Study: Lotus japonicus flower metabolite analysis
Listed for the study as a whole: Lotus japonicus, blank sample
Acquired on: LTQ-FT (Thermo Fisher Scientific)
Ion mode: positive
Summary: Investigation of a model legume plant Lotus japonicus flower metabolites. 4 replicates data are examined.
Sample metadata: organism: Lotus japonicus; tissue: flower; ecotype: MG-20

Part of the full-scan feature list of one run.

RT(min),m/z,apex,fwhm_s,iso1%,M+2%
7.17,224.186,2.2e4,7,-,-
7.19,242.123,5.2e4,4,-,-
7.20,300.129,5.3e4,5,-,-
7.20,492.194,2.9e4,4,-,-
7.20,624.217,1.7e4,4,-,-
7.21,368.156,3.5e4,4,-,-
7.21,240.144,2.6e4,4,-,-
7.22,286.150,4.0e4,3,-,-
7.22,361.054,3.6e4,6,-,-
7.25,332.134,3.4e4,7,-,-
7.25,482.096,2.4e4,3,-,-
7.28,440.177,5.4e4,7,-,-
7.29,307.083,2.3e4,4,-,-
7.31,466.133,2.0e4,7,-,-
7.32,428.176,5.9e4,10,-,-
7.32,545.256,1.8e4,7,-,-
7.33,298.150,2.5e4,7,-,-
7.33,312.165,3.8e4,8,-,-
7.33,354.176,2.4e4,9,-,-
7.34,366.285,5.5e4,10,-,-
7.34,202.127,3.6e4,17,-,-
7.35,205.118,9.1e3,4,-,-
7.37,460.203,2.9e4,8,-,-
7.37,324.238,1.9e4,6,-,-
7.38,450.158,1.3e4,4,-,-
7.39,207.157,4.8e4,1,-,-
7.39,381.133,2.9e4,12,-,-
7.43,294.259,7.7e3,4,-,-
7.45,381.080,5.2e4,2,-,-
7.47,216.121,6.4e4,2,-,-
7.50,441.019,1.3e4,7,-,-
7.53,212.113,2.6e4,6,-,-
7.53,466.133,1.0e4,3,-,-
7.54,361.153,5.3e3,4,-,-
7.56,360.150,4.1e4,49,-,-
7.59,365.105,8.1e3,5,-,-
7.60,650.208,1.0e4,22,-,-
7.61,295.267,4.4e4,144,-,-
7.61,267.236,1.7e4,153,-,-
7.62,254.124,3.2e4,2,-,-
7.63,287.162,6.1e3,4,-,-
7.65,228.136,3.6e4,4,-,-
7.68,616.180,8.0e3,11,-,-
7.69,365.106,9.1e3,11,-,-
7.70,219.134,6.7e4,2,-,-
7.71,330.074,4.7e4,3,-,-
7.71,615.176,3.4e4,31,-,-
7.71,346.047,2.4e4,36,-,-
7.71,280.248,6.0e3,2,-,-
7.72,210.061,3.3e4,2,-,-
7.73,637.158,8.2e3,11,-,-
7.75,310.086,4.2e4,2,-,-
7.78,207.161,3.1e4,2,-,-
7.79,294.259,1.5e4,30,-,-
7.80,322.295,1.5e4,140,-,-
7.81,219.132,5.2e4,2,-,-
7.82,240.144,6.2e3,5,-,-
7.82,226.129,5.7e3,9,-,-
7.84,207.159,3.1e4,2,-,-
7.87,332.136,6.7e3,3,-,-
7.88,250.210,1.5e4,3,-,-
7.89,437.346,4.8e3,8,-,-
7.90,219.135,5.4e4,2,-,-
7.91,464.374,4.4e3,5,-,-
7.93,309.095,6.4e4,2,-,-
7.96,256.140,1.9e4,2,-,-
7.98,650.207,6.7e3,7,-,-
8.02,294.259,1.5e4,28,-,-
8.02,480.059,7.4e3,15,-,-
8.02,365.105,6.2e3,3,-,-
8.05,226.129,1.8e4,2,-,-
8.05,464.373,5.3e3,6,-,-
8.05,256.139,5.0e3,4,-,-
8.09,226.129,1.6e4,2,-,-
8.09,280.248,7.2e3,69,-,-
8.10,253.220,1.7e4,2,-,-
8.11,219.134,5.1e4,5,-,-
8.11,365.104,1.1e4,2,-,-
8.14,256.140,3.0e4,2,-,-
8.14,287.162,5.4e3,4,-,-
8.15,437.346,7.6e3,2,-,-
8.16,340.124,2.8e4,16,-,-
8.16,250.210,1.6e4,2,-,-
8.18,310.086,2.4e4,2,-,-
8.19,361.051,9.9e3,2,-,-
8.22,201.123,3.3e4,28,-,-
8.27,480.060,5.2e3,10,-,-
8.29,271.186,1.3e4,2,-,-
8.31,464.374,4.7e3,6,-,-
8.31,381.079,4.1e3,6,-,-
8.32,216.122,4.6e4,2,-,-
8.33,207.158,3.6e4,2,-,-
8.35,328.124,7.1e3,2,-,-
8.37,613.159,5.7e3,3,-,-
8.43,204.088,2.0e4,2,-,-
8.45,346.048,9.2e3,2,-,-
8.47,437.346,6.3e3,18,-,-
8.47,328.124,4.9e3,7,-,-
8.47,464.374,4.8e3,3,-,-
8.56,309.095,1.3e4,2,-,-
8.59,243.243,5.4e3,14,-,-
8.60,287.163,5.4e3,2,-,-
8.60,392.288,4.6e3,8,-,-
8.63,284.170,1.1e4,3,-,-
8.64,271.187,1.6e4,2,-,-
8.64,496.124,6.0e3,11,-,-
8.64,464.374,4.2e3,8,-,-
8.66,287.162,7.7e3,2,-,-
8.68,294.259,1.5e4,53,-,-
8.73,392.288,4.5e3,4,-,-
8.79,271.187,1.9e4,2,-,-
8.80,328.122,1.3e4,2,-,-
8.81,428.176,4.4e3,10,-,-
8.82,266.228,4.3e3,42,-,-
8.83,256.140,4.2e4,2,-,-
8.86,464.373,4.3e3,22,-,-
8.87,204.085,2.2e4,3,-,-
8.89,622.219,4.2e3,4,-,-
8.89,216.123,4.0e3,8,-,-
8.93,271.189,1.5e4,3,-,-
8.99,287.162,8.7e3,2,-,-
9.01,358.134,9.2e3,57,-,-
9.02,201.123,2.3e4,24,-,-
9.06,250.209,1.9e4,2,-,-
9.06,392.288,4.9e3,4,-,-
9.09,207.159,4.4e4,2,-,-
9.12,201.123,2.9e4,9,-,-
9.12,401.239,4.6e3,7,-,-
9.16,284.132,8.8e3,2,-,-
9.20,381.132,6.5e3,5,-,-
9.24,270.117,1.2e4,2,-,-
9.25,324.209,1.3e4,2,-,-
9.26,308.091,5.7e4,10,-,-
9.27,330.073,4.5e3,6,-,-
9.28,246.172,1.8e4,3,-,-
9.28,496.124,6.8e3,21,-,-
9.30,309.095,1.3e4,6,-,-
9.30,346.048,5.2e3,4,-,-
9.30,627.175,4.3e3,14,-,-
9.31,348.069,2.6e4,13,-,-
9.31,391.284,1.5e4,147,-,-
9.31,271.274,4.1e3,8,-,-
9.36,284.136,1.2e4,2,-,-
9.36,296.273,8.2e3,2,-,-
9.38,216.123,2.0e4,2,-,-
9.39,324.207,1.3e4,3,-,-
9.41,355.171,6.8e3,12,-,-
9.41,464.374,5.7e3,32,-,-
9.45,207.158,4.2e4,3,-,-
9.51,287.162,6.6e3,4,-,-
9.52,358.136,8.7e3,3,-,-
9.55,496.124,6.1e3,10,-,-
9.60,324.219,1.2e4,3,-,-
9.60,243.243,5.7e3,31,-,-
9.60,205.082,4.5e3,3,-,-
9.63,436.342,2.1e4,130,-,-
9.64,332.096,9.7e3,5,-,-
9.64,280.248,8.4e3,38,-,-
9.65,271.186,2.0e4,3,-,-
9.68,323.299,5.4e3,6,-,-
9.69,250.209,5.1e3,26,-,-
9.70,210.062,4.8e4,3,-,-
9.70,216.123,2.1e4,3,-,-
9.70,392.288,4.5e3,19,-,-
9.71,266.228,4.0e3,32,-,-
9.76,744.084,1.4e4,7,-,-
9.78,271.187,2.5e4,3,-,-
9.81,244.092,5.1e4,3,-,-
9.81,246.170,1.7e4,3,-,-
9.83,205.118,6.1e4,3,-,-
9.83,286.150,3.1e4,5,-,-
9.83,228.134,3.1e4,4,-,-
9.85,512.202,4.0e4,3,-,-
9.85,914.295,3.1e4,3,-,-
9.86,231.134,5.6e4,4,-,-
9.86,267.236,1.4e4,144,-,-
9.87,922.261,4.7e4,4,-,-
9.87,310.087,3.1e4,6,-,-
9.87,207.159,1.1e4,4,-,-
9.88,637.158,2.0e4,4,-,-
9.88,346.047,1.7e4,4,-,-
9.91,500.119,2.6e4,7,-,-
9.91,330.073,2.1e4,4,-,-
9.91,554.038,8.3e3,4,-,-
9.92,322.295,1.1e4,5,-,-
10.00,371.113,1.6e4,13,-,-
10.00,360.151,7.7e3,3,-,-
10.01,482.108,6.4e4,10,-,-
10.02,355.171,9.8e3,5,-,-
10.03,483.111,2.0e4,7,-,-
10.03,207.134,9.6e3,11,-,-
10.03,256.139,8.2e3,3,-,-
10.06,437.972,1.8e4,5,-,-
10.06,408.047,1.1e4,8,-,-
10.07,808.067,2.2e4,18,-,-
10.07,823.036,1.1e4,9,-,-
10.08,327.138,1.3e4,2,-,-
10.10,238.092,3.3e4,20,-,-
10.10,423.017,2.7e4,17,-,-
10.10,409.020,1.1e4,5,-,-
10.12,631.008,2.5e4,17,-,-
10.12,256.043,1.0e4,10,-,-
10.14,438.981,3.0e4,21,-,-
10.17,207.159,5.1e4,2,-,-
10.17,786.142,1.4e4,11,-,-
10.18,616.039,1.3e4,21,-,-
10.20,294.259,8.3e3,8,-,-
10.21,632.012,7.8e3,5,-,-
10.21,360.150,7.6e3,13,-,-
10.22,500.049,1.3e4,13,-,-
10.22,404.035,1.2e4,12,-,-
10.22,464.374,7.3e3,11,-,-
10.22,408.047,6.3e3,8,-,-
10.23,596.062,1.1e4,11,-,-
10.25,327.140,7.1e3,8,-,-
10.27,207.160,6.2e4,2,-,-
10.29,409.022,1.8e4,3,-,-
10.30,332.562,1.9e4,5,-,-
10.30,428.576,1.7e4,4,-,-
10.31,201.123,1.8e4,7,-,-
10.34,250.209,8.0e3,13,-,-
10.35,483.030,8.5e3,8,-,-
10.35,327.140,5.2e3,5,-,-
10.36,284.170,1.2e4,5,-,-
10.36,332.134,1.0e4,3,-,-
10.36,253.220,5.0e3,5,-,-
10.37,260.045,1.2e4,2,-,-
10.38,256.139,4.6e4,6,-,-
10.38,661.114,1.0e4,3,-,-
10.39,230.989,4.3e4,2,-,-
10.40,496.124,1.6e4,39,-,-
10.40,348.001,5.3e3,15,-,-
10.42,355.171,1.1e4,11,-,-
10.42,324.207,5.5e3,5,-,-
10.43,328.124,1.3e4,30,-,-
10.51,627.176,6.9e3,4,-,-
10.51,280.248,6.1e3,15,-,-
10.53,294.259,1.1e4,25,-,-
10.54,215.014,5.2e4,2,-,-
10.54,253.220,1.5e4,8,-,-
10.54,207.134,1.6e4,12,-,-
10.55,243.243,6.3e3,6,-,-
10.56,212.114,5.9e4,2,-,-
10.56,360.151,9.0e3,13,-,-
10.58,256.129,4.6e3,8,-,-
10.59,271.188,1.5e4,4,-,-
10.59,355.171,4.7e3,7,-,-
10.63,284.133,2.7e4,2,-,-
10.63,661.115,1.3e4,6,-,-
10.63,312.129,1.2e4,9,-,-
10.63,437.346,5.5e3,8,-,-
10.66,448.166,9.5e3,7,-,-
10.66,453.122,8.6e3,6,-,-
10.66,261.094,6.8e3,6,-,-
10.67,284.171,2.2e4,9,-,-
10.68,256.043,8.0e3,3,-,-
10.71,250.209,4.7e3,4,-,-
10.73,215.016,2.5e4,16,-,-
10.73,808.067,1.8e4,11,-,-
10.73,616.039,1.3e4,16,-,-
10.73,500.049,8.2e3,8,-,-
10.75,238.092,2.9e4,12,-,-
10.75,423.017,1.8e4,13,-,-
10.76,253.221,1.1e4,4,-,-
10.76,807.064,6.3e4,14,-,-
10.76,407.043,5.9e4,15,11,-
10.76,786.144,9.0e3,9,-,-
10.78,381.133,5.7e4,10,-,-
10.78,615.036,5.9e4,16,-,-
10.78,404.035,9.7e3,6,-,-
10.78,823.037,7.0e3,6,-,-
10.79,207.159,4.6e4,3,-,-
10.79,438.981,2.4e4,18,-,-
10.79,631.009,1.8e4,15,-,-
10.84,409.019,1.3e4,14,-,-
10.84,360.150,6.1e3,7,-,-
10.84,464.374,5.8e3,7,-,-
10.86,429.026,4.6e3,7,-,-
10.87,845.019,7.1e3,6,-,-
10.92,423.009,9.7e3,8,-,-
10.92,473.162,4.3e3,4,-,-
10.95,355.172,8.9e3,15,-,-
10.95,312.165,6.6e3,10,-,-
10.97,284.134,3.5e4,11,-,-
10.99,207.159,3.7e4,3,-,-
11.00,212.115,4.6e4,3,-,-
11.00,271.188,1.5e4,2,-,-
11.00,280.248,1.4e4,14,-,-
11.05,271.277,2.1e4,3,-,-
11.06,322.295,1.5e4,65,-,-
11.07,212.114,4.1e4,3,-,-
11.07,324.208,1.3e4,3,-,-
11.13,437.346,7.1e3,38,-,-
11.15,464.374,5.2e3,7,-,-
11.15,327.140,4.1e3,3,-,-
11.16,210.062,4.1e4,3,-,-
11.16,348.069,4.5e3,3,-,-
11.16,266.228,4.2e3,19,-,-
11.17,271.189,1.5e4,3,-,-
11.19,414.235,1.9e4,26,-,-
11.19,359.137,4.3e3,5,-,-
11.20,207.159,3.9e4,2,-,-
11.20,253.220,1.6e4,2,-,-
11.22,358.135,1.8e4,12,-,-
11.24,294.259,1.4e4,66,-,-
11.26,287.161,8.0e3,3,-,-
11.27,436.342,2.1e4,57,-,-
11.30,229.155,6.9e3,11,-,-
11.31,253.221,1.7e4,2,-,-
11.34,212.112,4.1e4,2,-,-
11.37,650.216,7.1e3,10,-,-
11.38,466.132,9.3e3,9,-,-
11.38,243.243,6.3e3,33,-,-
11.39,445.203,4.2e3,7,-,-
11.42,207.159,3.6e4,2,-,-
11.42,627.176,4.8e3,29,-,-
11.42,450.158,1.9e4,12,-,-
11.43,271.274,4.8e3,7,-,-
11.45,271.190,2.3e4,2,-,-
11.45,749.277,7.1e3,7,-,-
11.45,473.234,4.8e3,5,-,-
11.49,344.089,1.3e4,28,-,-
11.50,281.134,2.3e4,44,-,-
11.51,348.069,2.6e4,10,-,-
11.53,324.103,3.0e4,2,-,-
11.54,406.058,1.1e4,2,-,-
11.54,355.171,2.1e4,11,-,-
11.55,323.111,5.6e4,2,-,-
11.55,327.140,3.3e4,10,12,-
11.55,643.207,1.1e4,21,-,-
11.57,207.159,3.3e4,2,-,-
11.57,387.225,2.8e4,9,-,-
11.57,332.134,3.1e4,10,16,-
11.61,360.064,2.4e4,3,-,-
11.61,266.228,4.6e3,12,-,-
11.65,212.110,3.2e4,3,-,-
11.66,240.181,1.7e4,2,-,-
11.66,286.089,9.3e3,2,-,-
11.67,360.152,2.1e4,2,-,-
11.67,271.187,1.2e4,2,-,-
11.68,295.267,3.6e4,125,-,-
11.68,343.198,7.6e3,8,-,-
11.69,243.243,5.1e3,9,-,-
11.74,328.124,2.1e4,10,-,-
11.75,324.104,2.4e4,2,-,-
11.78,207.159,3.6e4,2,-,-
11.78,250.209,1.4e4,2,-,-
11.80,507.108,7.0e3,11,-,-
11.80,491.143,4.9e3,7,-,-
11.87,523.081,4.2e3,5,-,-
11.88,317.090,1.6e4,6,-,-
11.89,349.033,2.9e4,14,-,-
11.89,297.118,5.7e3,10,-,-
11.91,318.099,2.2e4,17,-,-
11.91,296.112,4.2e3,5,-,-
11.92,340.172,1.5e4,10,-,-
11.92,334.073,1.2e4,10,-,-
11.92,221.150,6.3e3,10,-,-
11.92,534.034,5.1e3,3,-,-
11.93,496.087,9.8e3,11,-,-
11.94,333.061,1.6e4,18,-,-
11.94,342.141,6.1e3,10,-,-
11.96,295.109,2.8e4,12,-,-
11.96,431.188,8.4e3,10,-,-
11.96,339.078,5.3e3,6,-,-
11.97,296.117,4.0e4,13,-,-
11.97,426.209,5.7e3,4,-,-
11.98,317.090,1.5e4,5,-,-
11.98,213.124,4.2e3,4,-,-
12.00,614.166,3.1e4,9,-,-
12.01,294.259,7.9e3,5,-,-
12.03,615.177,2.0e4,2,-,-
12.04,281.134,1.7e4,8,-,-
12.04,360.177,1.6e4,27,-,-
12.04,380.301,7.1e3,8,-,-
12.05,615.157,2.7e4,2,-,-
12.05,628.182,8.0e3,4,-,-
12.08,307.083,1.2e4,7,-,-
12.08,279.119,8.7e3,10,-,-
12.08,250.209,4.7e3,6,-,-
12.09,934.263,1.1e4,5,-,-
12.11,523.080,1.2e4,10,-,-
12.11,294.259,9.1e3,5,-,-
12.13,207.161,2.9e4,3,-,-
12.13,643.187,2.4e4,6,-,-
12.13,344.089,1.5e4,9,-,-
12.13,665.191,1.2e4,9,-,-
12.13,317.090,8.7e3,6,-,-
12.14,507.108,2.3e4,12,-,-
12.14,964.310,2.2e4,6,-,-
12.14,491.143,1.4e4,11,-,-
12.14,213.123,9.4e3,8,-,-
12.15,681.154,2.1e4,5,-,-
12.16,654.162,1.2e4,12,-,-
12.16,324.111,7.4e3,6,-,-
12.17,697.127,9.0e3,6,-,-
12.18,349.034,2.8e4,10,-,-
12.21,360.062,3.4e4,4,-,-
12.21,221.150,9.7e3,9,-,-
12.22,480.115,5.5e4,9,-,-
